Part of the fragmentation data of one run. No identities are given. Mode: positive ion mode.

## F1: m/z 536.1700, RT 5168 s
Abundant (> 25 %): 299.062, 167.056 | Less abundant (5–25 %): 91.058, 344.975, 281.053, 415.038, 239.094, 359.028, 223.065 | Low abundance (≤ 5 %): 426.797, 318.794, 336.802, 149.045, 377.099, 446.965, 225.043, 391.043, 361.707, 211.263, 100.876, 57.947

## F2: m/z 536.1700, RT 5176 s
Abundant (> 25 %): 299.062, 167.056 | Less abundant (5–25 %): 91.058, 344.977, 359.029, 415.036, 281.051, 239.095, 149.045, 223.064 | Low abundance (≤ 5 %): 225.044, 73.048, 283.031, 221.084, 443.848, 322.707, 104.995, 318.790, 261.327, 216.868, 281.118

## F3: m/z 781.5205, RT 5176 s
Abundant (> 25 %): 781.517, 749.490 | Less abundant (5–25 %): 564.327, 79.051, 85.108, 204.927, 178.930

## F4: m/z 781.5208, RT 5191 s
Abundant (> 25 %): 781.514, 749.496 | Less abundant (5–25 %): 564.331, 452.724, 399.883, 623.704, 292.002, 466.993, 396.462, 491.020, 74.068 | Low abundance (≤ 5 %): 69.998

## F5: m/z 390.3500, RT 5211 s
Abundant (> 25 %): 390.346 | Less abundant (5–25 %): 69.071, 95.086, 81.071, 109.102, 151.148, 308.296, 113.097, 261.728, 247.008, 54.034

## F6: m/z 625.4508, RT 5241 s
Abundant (> 25 %): 625.447, 442.273 | Less abundant (5–25 %): 404.270, 406.249, 278.851, 376.238, 487.377, 97.934, 236.934 | Low abundance (≤ 5 %): 90.107, 54.936

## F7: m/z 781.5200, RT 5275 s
Abundant (> 25 %): 781.515, 749.486 | Less abundant (5–25 %): 564.332 | Low abundance (≤ 5 %): 477.013, 532.297, 515.962, 330.332, 93.920, 184.935, 73.900

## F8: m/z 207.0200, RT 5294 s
Abundant (> 25 %): 115.964, 133.975, 184.002 | Less abundant (5–25 %): 165.991 | Low abundance (≤ 5 %): 142.975, 165.114, 156.991, 116.972, 138.980, 74.939, 166.098

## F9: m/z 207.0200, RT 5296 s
Abundant (> 25 %): 115.964, 133.975 | Less abundant (5–25 %): 184.002, 165.991 | Low abundance (≤ 5 %): 142.975, 165.114, 156.991, 138.980, 116.972, 74.938, 148.087, 166.098

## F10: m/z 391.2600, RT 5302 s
Abundant (> 25 %): 391.261, 149.023 | Less abundant (5–25 %): 321.184, 71.087, 57.071 | Low abundance (≤ 5 %): 167.034, 204.957, 301.727, 87.952, 50.932, 274.094, 56.949

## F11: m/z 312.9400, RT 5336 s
Abundant (> 25 %): 271.263, 248.900, 266.910 | Less abundant (5–25 %): 220.906, 84.961, 238.917, 272.267, 192.911, 57.071, 71.087, 103.076, 210.921 | Low abundance (≤ 5 %): 117.091, 85.102, 97.102, 102.972, 136.165, 109.101, 174.901, 230.891, 131.108, 97.066

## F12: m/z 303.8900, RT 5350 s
Abundant (> 25 %): 226.894, 208.883 | Less abundant (5–25 %): 280.868 | Low abundance (≤ 5 %): 121.958, 90.863

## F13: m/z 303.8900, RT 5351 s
Abundant (> 25 %): 226.894, 208.883 | Less abundant (5–25 %): 280.868, 226.915

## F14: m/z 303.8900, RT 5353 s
Abundant (> 25 %): 226.894, 208.883 | Less abundant (5–25 %): 280.868 | Low abundance (≤ 5 %): 237.910, 239.905, 232.755, 180.889, 144.931

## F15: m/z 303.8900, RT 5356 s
Abundant (> 25 %): 226.894, 208.883 | Less abundant (5–25 %): 280.868 | Low abundance (≤ 5 %): 237.909, 190.874, 149.814, 113.908, 124.076

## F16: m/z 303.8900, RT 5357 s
Abundant (> 25 %): 226.894, 208.883 | Less abundant (5–25 %): 280.869 | Low abundance (≤ 5 %): 301.937, 180.889, 196.883, 255.919, 154.880, 57.021, 126.934, 196.973, 255.892, 68.924

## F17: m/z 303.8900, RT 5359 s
Abundant (> 25 %): 226.894, 208.883 | Less abundant (5–25 %): 280.868 | Low abundance (≤ 5 %): 237.907, 226.871, 239.906, 180.888, 190.873, 149.816, 257.918, 245.910, 55.994, 78.076

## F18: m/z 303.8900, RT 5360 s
Abundant (> 25 %): 226.893, 208.883 | Less abundant (5–25 %): 280.868 | Low abundance (≤ 5 %): 237.909, 254.888, 180.889, 97.094, 291.971, 239.905, 244.279, 162.898, 57.898

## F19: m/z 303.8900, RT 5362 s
Abundant (> 25 %): 226.894, 208.883 | Less abundant (5–25 %): 280.867 | Low abundance (≤ 5 %): 237.909, 190.872, 254.888, 279.945, 93.006

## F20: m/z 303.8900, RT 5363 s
Abundant (> 25 %): 226.894, 208.883 | Less abundant (5–25 %): 280.868 | Low abundance (≤ 5 %): 237.909, 180.889, 236.878, 198.978, 299.236, 172.862, 103.914, 252.227, 277.895

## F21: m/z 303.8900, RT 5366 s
Abundant (> 25 %): 226.894, 208.883 | Less abundant (5–25 %): 280.868 | Low abundance (≤ 5 %): 237.908, 180.888, 100.975, 58.076, 84.870

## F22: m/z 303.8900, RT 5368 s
Abundant (> 25 %): 226.893, 208.883 | Less abundant (5–25 %): 280.868 | Low abundance (≤ 5 %): 237.909, 226.870, 236.879, 180.888, 190.873, 72.938

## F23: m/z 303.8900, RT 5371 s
Abundant (> 25 %): 226.894, 208.883 | Less abundant (5–25 %): 280.868 | Low abundance (≤ 5 %): 237.908, 180.888, 298.878, 254.889, 239.904

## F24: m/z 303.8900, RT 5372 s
Abundant (> 25 %): 226.893, 208.883 | Less abundant (5–25 %): 280.867 | Low abundance (≤ 5 %): 190.872, 180.889, 171.008, 100.090, 63.935, 52.018

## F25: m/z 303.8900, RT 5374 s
Abundant (> 25 %): 226.894, 208.883 | Less abundant (5–25 %): 280.868 | Low abundance (≤ 5 %): 240.074, 132.972, 276.198, 194.807, 214.099, 89.025, 223.143, 116.990, 57.984

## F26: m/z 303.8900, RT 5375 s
Abundant (> 25 %): 226.894, 208.883 | Less abundant (5–25 %): 280.868 | Low abundance (≤ 5 %): 190.873, 180.889, 244.905, 109.924

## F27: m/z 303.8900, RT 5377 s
Abundant (> 25 %): 226.894, 208.883 | Less abundant (5–25 %): 280.867 | Low abundance (≤ 5 %): 180.888, 298.880, 136.894, 95.901, 262.814, 152.132

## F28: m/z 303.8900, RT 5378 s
Abundant (> 25 %): 226.894, 208.883 | Less abundant (5–25 %): 280.867 | Low abundance (≤ 5 %): 180.889, 237.910

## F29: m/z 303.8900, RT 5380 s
Abundant (> 25 %): 226.894, 208.883 | Less abundant (5–25 %): 280.869 | Low abundance (≤ 5 %): 190.872

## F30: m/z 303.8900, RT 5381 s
Abundant (> 25 %): 226.893, 208.883 | Less abundant (5–25 %): 280.868 | Low abundance (≤ 5 %): 173.919, 301.027, 298.877

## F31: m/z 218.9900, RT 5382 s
Abundant (> 25 %): 172.953, 190.963, 154.942 | Less abundant (5–25 %): 136.931 | Low abundance (≤ 5 %): 213.979, 195.984, 177.975, 195.968, 176.973

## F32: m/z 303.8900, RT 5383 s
Abundant (> 25 %): 226.894, 208.883 | Less abundant (5–25 %): 280.867 | Low abundance (≤ 5 %): 180.888, 77.891, 208.980, 86.007

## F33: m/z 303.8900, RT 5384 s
Abundant (> 25 %): 226.894, 208.883 | Less abundant (5–25 %): 280.868 | Low abundance (≤ 5 %): 180.888

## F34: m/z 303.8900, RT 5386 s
Abundant (> 25 %): 226.894, 208.883 | Less abundant (5–25 %): 280.869 | Low abundance (≤ 5 %): 198.899

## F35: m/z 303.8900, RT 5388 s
Abundant (> 25 %): 226.894, 208.883 | Less abundant (5–25 %): 280.868 | Low abundance (≤ 5 %): 180.888, 119.106, 89.986, 195.941, 94.966

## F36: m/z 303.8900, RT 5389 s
Abundant (> 25 %): 226.894, 208.883 | Less abundant (5–25 %): 280.868 | Low abundance (≤ 5 %): 125.929, 72.928, 178.980

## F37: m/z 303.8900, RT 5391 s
Abundant (> 25 %): 226.894, 208.883 | Less abundant (5–25 %): 280.867 | Low abundance (≤ 5 %): 298.879, 180.888, 190.873, 293.734, 197.086, 110.102, 59.073

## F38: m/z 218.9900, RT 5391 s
Abundant (> 25 %): 172.953, 190.963 | Less abundant (5–25 %): 154.942, 136.932, 195.968 | Low abundance (≤ 5 %): 177.957, 177.971, 190.115, 75.909

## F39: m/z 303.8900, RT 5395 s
Abundant (> 25 %): 226.894, 208.883 | Less abundant (5–25 %): 280.868 | Low abundance (≤ 5 %): 74.097, 75.932

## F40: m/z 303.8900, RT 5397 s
Abundant (> 25 %): 226.893, 208.883 | Less abundant (5–25 %): 280.868 | Low abundance (≤ 5 %): 300.784, 190.873, 286.327, 117.872, 50.916

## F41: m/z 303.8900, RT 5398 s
Abundant (> 25 %): 226.894, 208.883 | Less abundant (5–25 %): 280.869 | Low abundance (≤ 5 %): 190.872

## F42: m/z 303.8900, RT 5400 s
Abundant (> 25 %): 226.894, 208.883 | Less abundant (5–25 %): 280.868 | Low abundance (≤ 5 %): 254.889, 180.890, 127.922, 77.934, 50.914

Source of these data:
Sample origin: Streptomyces coelicolor
Instrument: Diones UltiMate 3000
Preparation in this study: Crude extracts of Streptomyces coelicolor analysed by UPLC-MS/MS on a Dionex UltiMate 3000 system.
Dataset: Streptomyces data August 2019
